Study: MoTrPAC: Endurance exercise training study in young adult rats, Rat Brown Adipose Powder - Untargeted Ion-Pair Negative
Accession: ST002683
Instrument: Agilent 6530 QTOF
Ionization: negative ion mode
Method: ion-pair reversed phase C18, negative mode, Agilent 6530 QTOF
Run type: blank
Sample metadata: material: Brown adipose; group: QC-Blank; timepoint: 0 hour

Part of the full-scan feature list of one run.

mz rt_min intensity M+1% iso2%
374.016 6.35 1.2e4 - -
371.982 6.35 8.2e3 - -
453.986 6.35 8.0e3 - -
149.994 6.35 5.2e3 - -
420.048 6.35 5.0e3 - -
460.004 6.35 4.9e3 - -
92.035 6.37 3.9e4 - -
365.048 6.37 2.4e4 - -
283.045 6.37 2.4e4 - -
398.069 6.37 2.2e4 - -
174.038 6.37 2.0e4 - -
480.072 6.37 1.2e4 - -
322.999 6.37 1.0e4 - -
407.036 6.37 8.3e3 - -
371.065 6.37 8.1e3 - -
338.044 6.37 7.2e3 - -
353.011 6.37 7.2e3 - -
522.060 6.37 7.1e3 - -
405.002 6.37 5.6e3 - -
453.068 6.37 5.5e3 - -
289.062 6.37 5.3e3 - -
493.025 6.37 5.2e3 - -
486.088 6.37 5.0e3 - -
604.060 6.37 4.6e3 - -
207.059 6.39 5.3e4 - -
431.089 6.39 2.4e4 - -
316.066 6.39 2.3e4 - -
356.020 6.39 1.5e4 - -
240.996 6.39 1.5e4 - -
322.083 6.39 1.4e4 - -
513.092 6.39 1.3e4 - -
204.049 6.39 1.3e4 - -
437.105 6.39 1.2e4 - -
428.079 6.39 1.1e4 - -
404.086 6.39 1.0e4 - -
447.051 6.39 1.0e4 29 -
489.040 6.39 9.9e3 - -
237.988 6.39 8.5e3 - -
395.058 6.39 8.4e3 - -
313.056 6.39 7.1e3 - -
438.023 6.39 6.9e3 - -
440.054 6.39 6.6e3 - -
510.082 6.39 6.6e3 - -
468.035 6.39 6.5e3 - -
358.017 6.39 6.3e3 - -
378.002 6.39 6.2e3 - -
280.035 6.39 6.0e3 - -
242.992 6.39 5.4e3 - -
362.038 6.39 4.9e3 - -
89.025 6.39 4.9e3 - -
319.072 6.39 4.8e3 - -
332.027 6.40 2.1e4 10 -
496.034 6.40 5.7e3 - -
344.983 6.40 5.5e3 - -
535.990 6.40 5.3e3 - -
565.025 6.40 4.8e3 - -
248.077 6.40 4.8e3 - -
529.054 6.40 4.7e3 - -
538.021 6.42 9.1e3 - -
289.979 6.42 8.8e3 - -
209.971 6.42 6.7e3 - -
449.998 6.42 4.8e3 - -
447.967 6.42 4.7e3 - -
365.964 6.42 4.7e3 - -
532.003 6.44 7.6e3 - -
392.967 6.50 7.4e3 - -
511.018 6.50 5.2e3 - -
217.004 6.52 7.4e4 8 -
600.952 6.52 5.3e3 - -
458.968 6.52 4.8e3 - -
334.978 6.54 7.8e3 - -
640.947 6.54 5.5e3 - -
424.002 6.54 5.3e3 - -
680.961 6.54 4.9e3 - -
618.922 6.54 4.7e3 - -
540.972 6.55 9.0e3 - -
382.987 6.55 6.1e3 - -
464.989 6.55 5.7e3 - -
296.901 6.55 5.1e3 - -
236.972 6.57 1.5e4 14 -
416.981 6.57 1.4e4 14 -
258.992 6.57 7.5e3 - -
445.014 6.60 7.7e3 - -
287.025 6.60 7.3e3 - -
549.005 6.60 5.0e3 - -
265.044 6.62 2.0e4 - -
200.955 6.62 8.2e3 - -
347.045 6.62 7.9e3 - -
451.031 6.62 5.2e3 - -
131.945 6.62 5.2e3 - -
369.028 6.62 4.6e3 - -
205.077 6.64 3.0e4 15 -
445.069 6.64 1.8e4 18 -
363.066 6.64 1.6e4 20 -
369.083 6.64 8.6e3 - -
527.072 6.64 7.9e3 26 -
451.086 6.64 6.6e3 - -
569.060 6.64 6.5e3 - -
116.973 6.64 5.0e3 - -
493.110 6.64 4.9e3 - -
487.058 6.64 4.8e3 - -
287.081 6.65 1.6e4 21 -
309.062 6.65 5.2e3 - -
442.970 6.69 4.8e3 - -
358.962 6.69 4.6e3 - -
524.971 6.70 4.6e3 - -
141.018 6.72 4.2e4 - -
480.985 6.72 1.5e4 - -
494.933 6.72 4.8e3 30 -
340.995 6.74 2.7e4 - -
318.977 6.74 6.3e3 - -
498.984 6.75 2.1e4 - -
434.952 6.75 1.1e4 - -
347.013 6.75 1.0e4 - -
482.982 6.75 7.7e3 - -
556.970 6.75 6.4e3 - -
382.013 6.75 5.0e3 - -
176.989 6.77 9.4e3 - -
622.974 6.77 7.3e3 - -
476.963 6.77 4.6e3 - -
505.001 6.79 2.8e4 - -
474.969 6.79 8.7e3 - -
223.021 6.79 7.1e3 - -
562.984 6.79 5.5e3 - -
604.974 6.79 5.3e3 - -
422.998 6.80 4.1e4 - -
316.980 6.80 1.3e4 - -
378.908 6.80 5.0e3 - -
299.007 6.82 3.7e4 - -
234.977 6.82 3.3e4 - -
398.982 6.82 1.9e4 14 44
440.970 6.82 1.3e4 - -
587.004 6.82 1.2e4 22 -
580.987 6.82 1.1e4 - -
598.959 6.82 1.0e4 - -
522.972 6.82 9.4e3 - -
546.990 6.82 7.2e3 - -
518.952 6.82 7.1e3 - -
429.016 6.82 6.4e3 - -
436.949 6.82 5.4e3 - -
305.024 6.84 1.7e4 - -
516.956 6.84 1.4e4 - -
628.992 6.84 5.2e3 - -
390.001 7.32 4.6e3 - -
219.979 7.34 1.5e4 - -
301.982 7.34 6.5e3 - -
237.953 7.34 5.6e3 - -
425.973 7.35 9.3e3 - -
507.976 7.35 7.0e3 - -
319.955 7.35 5.0e3 - -
143.992 7.42 1.5e4 - -
381.010 7.45 3.0e4 - -
469.030 7.45 8.1e3 - -
483.963 7.47 5.0e3 - -
456.996 7.53 7.1e3 21 -
343.970 7.53 6.5e3 - -
387.027 7.55 1.6e4 15 -
372.172 7.57 6.8e3 - -
378.188 7.58 5.1e3 - -
215.922 7.62 5.6e3 - -
463.013 7.65 1.7e4 20 -
296.185 7.65 8.3e3 20 -
390.144 7.65 5.8e3 - -
214.182 7.67 2.2e4 - -
465.988 7.70 5.0e3 - -
454.174 7.72 7.0e3 - -
130.945 7.73 3.0e4 - -
545.014 7.75 5.0e3 32 -
146.967 7.77 3.8e4 - -
383.985 7.80 6.8e3 - -
222.952 7.80 6.5e3 - -
982.993 7.88 4.5e5 20 4
980.018 7.88 2.7e5 21 5
1051.946 7.88 1.9e4 29 -
1037.931 7.88 7.6e3 - -
116.929 8.55 7.8e3 - -
161.914 8.55 6.3e3 - -
361.075 8.57 1.5e4 - -
130.945 8.57 9.2e3 17 -
225.927 8.82 1.0e4 - -
124.984 9.38 6.0e3 - -
982.992 9.55 4.3e5 20 4
980.017 9.55 2.2e5 23 5
1051.946 9.55 6.2e3 - -
955.970 9.55 4.9e3 - -
571.854 9.63 4.9e3 - -
486.876 9.70 5.3e3 - -
401.899 9.75 5.0e3 - -
61.989 9.76 3.7e4 - -
59.015 9.76 8.4e3 - -
222.016 9.76 4.6e3 - -
137.039 9.78 6.1e3 16 -
369.277 9.78 4.8e3 23 -
424.126 9.85 6.2e3 26 -
345.135 10.38 9.4e3 - -
509.141 10.55 5.8e3 22 -
408.130 10.56 2.7e5 22 5
345.135 10.56 1.2e5 24 4
691.276 10.56 5.5e4 45 13
445.060 10.56 4.4e4 30 9
61.989 10.56 4.3e4 - -
430.112 10.56 3.6e4 24 7
515.090 10.56 2.2e4 18 -
427.138 10.56 1.6e4 31 -
713.258 10.56 1.5e4 47 12
600.067 10.56 1.4e4 28 -
685.045 10.56 1.0e4 24 8
798.236 10.56 9.6e3 51 12
883.214 10.56 7.6e3 49 18
770.022 10.56 6.5e3 28 -
855.001 10.56 6.3e3 19 -
527.046 10.56 6.2e3 33 48
594.050 10.56 5.8e3 39 -
530.039 10.56 5.0e3 45 -
764.006 10.56 5.0e3 29 -
512.114 10.56 4.9e3 28 -
410.145 10.61 1.8e4 21 -
347.149 10.61 9.0e3 19 -
486.876 10.63 1.8e4 4 -
571.854 10.63 1.7e4 - -
225.927 10.63 1.5e4 - -
401.899 10.63 1.3e4 - -
741.809 10.63 1.3e4 7 8
316.921 10.63 1.1e4 - -
650.814 10.63 7.0e3 - -
735.792 10.63 5.5e3 - -
656.832 10.64 1.4e4 5 7
395.882 10.64 7.3e3 - -
231.944 10.64 6.7e3 - -
565.837 10.64 6.2e3 - -
820.770 10.66 4.7e3 - -
826.787 10.68 1.0e4 - -
194.989 11.21 6.7e3 - -
130.993 11.21 5.0e3 - -
115.921 11.23 8.9e3 - -
100.934 11.23 8.3e3 - -
131.945 11.23 6.1e3 - -
161.914 11.23 6.1e3 - -
63.993 11.23 6.0e3 - -
982.992 11.24 6.5e5 22 4
980.016 11.24 3.0e5 22 5
116.928 11.24 5.6e3 - -
61.989 11.28 8.3e5 - -
326.194 11.28 3.8e5 15 3
124.984 11.28 2.6e5 - -
132.924 11.28 2.0e4 - -
130.944 11.29 4.8e4 - -
395.149 11.29 6.7e3 - -
226.995 11.29 4.7e3 - -
1081.719 11.33 6.1e3 - -
911.764 11.34 9.7e3 7 -
996.742 11.34 7.6e3 - -
1166.696 11.34 5.2e3 - -
316.921 11.36 1.8e4 - -
486.876 11.36 1.7e4 5 5
59.014 11.36 1.2e4 6 -
399.323 11.46 7.7e3 26 -
402.298 11.48 5.8e3 26 -
372.214 11.54 1.9e4 19 -
366.266 11.54 1.2e4 30 5
231.944 11.54 8.0e3 - -
882.079 11.54 4.6e3 27 11
212.979 11.68 1.6e4 - -
168.990 11.69 7.1e3 - -
477.184 11.69 6.6e3 16 -
357.312 11.73 4.7e3 26 -
402.298 11.83 3.1e4 28 5
399.323 11.83 2.1e4 32 7
339.302 11.83 1.3e4 21 -
343.261 11.96 4.8e3 24 -
1166.697 11.99 4.8e3 - -
141.017 12.08 4.9e3 - -
381.010 12.09 9.2e3 12 -
432.272 12.09 6.7e3 35 -
383.984 12.09 5.9e3 - -
465.987 12.09 4.8e3 - -
217.003 12.11 2.4e4 7 3
219.978 12.11 1.4e4 - -
299.007 12.11 8.7e3 14 -
222.952 12.11 8.2e3 - -
395.882 12.11 7.8e3 - -
301.981 12.11 6.4e3 - -
377.967 12.11 6.0e3 - -
225.927 12.13 2.5e4 - -
374.993 12.13 9.0e3 - -
310.904 12.13 6.0e3 - -
480.860 12.24 4.8e3 - -
389.241 12.26 5.6e3 19 -
565.838 12.29 6.5e3 - -
430.329 12.29 4.7e3 32 -
650.814 12.32 5.3e3 - -
210.150 12.36 8.9e3 12 -
408.055 12.37 6.7e3 - -
820.769 12.39 5.2e3 - -
735.792 12.39 5.2e3 - -
414.261 12.47 1.3e4 28 -
924.126 12.47 4.8e3 25 -
982.992 12.99 4.6e5 22 4
980.016 12.99 1.9e5 22 4
558.328 13.01 6.5e3 - -
519.027 13.07 5.0e3 - -
487.021 13.09 4.9e3 - -
455.016 13.09 4.7e3 - -
143.108 13.11 6.3e3 - -
251.096 13.14 8.7e3 - -
378.154 13.17 6.0e3 - -
515.018 13.17 4.6e3 - -
356.172 13.19 3.6e4 22 -
293.176 13.19 2.6e4 19 -
627.031 13.19 5.1e3 - -
505.017 13.24 5.5e3 - -
579.024 13.26 4.8e3 48 -
555.015 13.27 5.6e3 - -
661.038 13.27 4.8e3 - -
629.033 13.29 5.1e3 - -
615.031 13.31 5.9e3 48 -
583.028 13.31 5.8e3 46 73
613.027 13.31 5.1e3 - -
537.021 13.31 4.9e3 - -
581.025 13.31 4.8e3 - -
689.039 13.31 4.7e3 - -
551.025 13.32 5.1e3 - -
563.026 13.32 4.9e3 53 -
589.029 13.32 4.8e3 - -
597.028 13.32 4.8e3 - -
625.032 13.32 4.7e3 - -
659.035 13.32 4.7e3 - -
595.028 13.32 4.7e3 - -
671.038 13.34 4.6e3 - -
619.027 13.37 6.2e3 43 -
643.035 13.37 4.7e3 - -
547.027 13.41 4.9e3 - -
639.035 13.41 4.9e3 - -
601.028 13.42 6.3e3 48 -
569.024 13.42 5.5e3 - -
631.028 13.42 4.9e3 - -
665.033 13.42 4.8e3 - -
651.031 13.44 5.7e3 54 -
633.033 13.44 5.4e3 64 -
458.240 13.46 6.0e3 21 -
693.036 13.46 4.7e3 64 105
645.032 13.46 4.7e3 67 92
599.024 13.46 4.6e3 53 -
558.329 13.47 2.1e4 27 -
605.018 13.47 4.8e3 - -
657.037 13.47 4.7e3 - -
663.030 13.49 4.7e3 - -
316.921 13.51 1.1e4 - -
727.034 13.51 4.7e3 - -
715.040 13.56 5.0e3 - -
587.020 13.57 5.4e3 - -
677.034 13.57 5.0e3 60 85
701.037 13.57 4.8e3 - -
1081.719 13.64 1.0e4 - -
542.333 13.66 4.3e4 33 -
539.358 13.66 2.4e4 - -
1166.696 13.67 1.1e4 - -
277.181 13.69 6.8e4 21 -
362.159 13.69 9.7e3 - -
868.064 13.72 5.4e3 - -
401.899 13.76 1.5e4 - -
537.343 13.76 1.1e4 31 -
542.334 13.79 6.3e5 35 7
539.359 13.79 3.6e5 35 8
838.542 13.79 7.2e3 57 -
1019.703 13.79 5.8e3 - -
323.186 13.82 5.1e3 - -
486.876 13.84 1.7e4 - -
231.944 13.85 8.1e3 - -
496.304 13.87 6.7e3 35 -
287.121 13.89 1.4e4 - -
59.014 13.92 2.4e4 - -
367.213 13.92 2.1e4 26 -
571.854 13.92 2.0e4 - -
741.809 13.99 1.7e4 - -
411.250 13.99 1.1e4 - -
1038.019 13.99 5.5e3 - -
656.831 14.00 1.9e4 - -
996.739 14.00 1.4e4 9 -
911.762 14.02 1.5e4 - -
953.041 14.02 6.7e3 - -
146.960 14.10 2.9e4 - -
130.939 14.10 1.2e4 - -
868.023 14.15 5.7e3 - -
132.919 14.17 5.1e3 - -
470.239 14.19 1.8e4 - -
1081.668 14.19 1.4e4 13 10
486.856 14.20 1.8e4 - -
316.908 14.20 8.5e3 - -
571.829 14.22 1.9e4 - -
741.774 14.22 1.9e4 7 10
911.721 14.22 1.6e4 10 -
826.748 14.22 1.6e4 - -
401.882 14.22 1.5e4 - -
996.695 14.22 1.5e4 - -
1122.969 14.22 5.4e3 - -
1037.984 14.24 7.2e3 - -
231.934 14.24 7.1e3 - -
283.124 14.24 5.1e3 - -
656.803 14.25 1.7e4 6 7
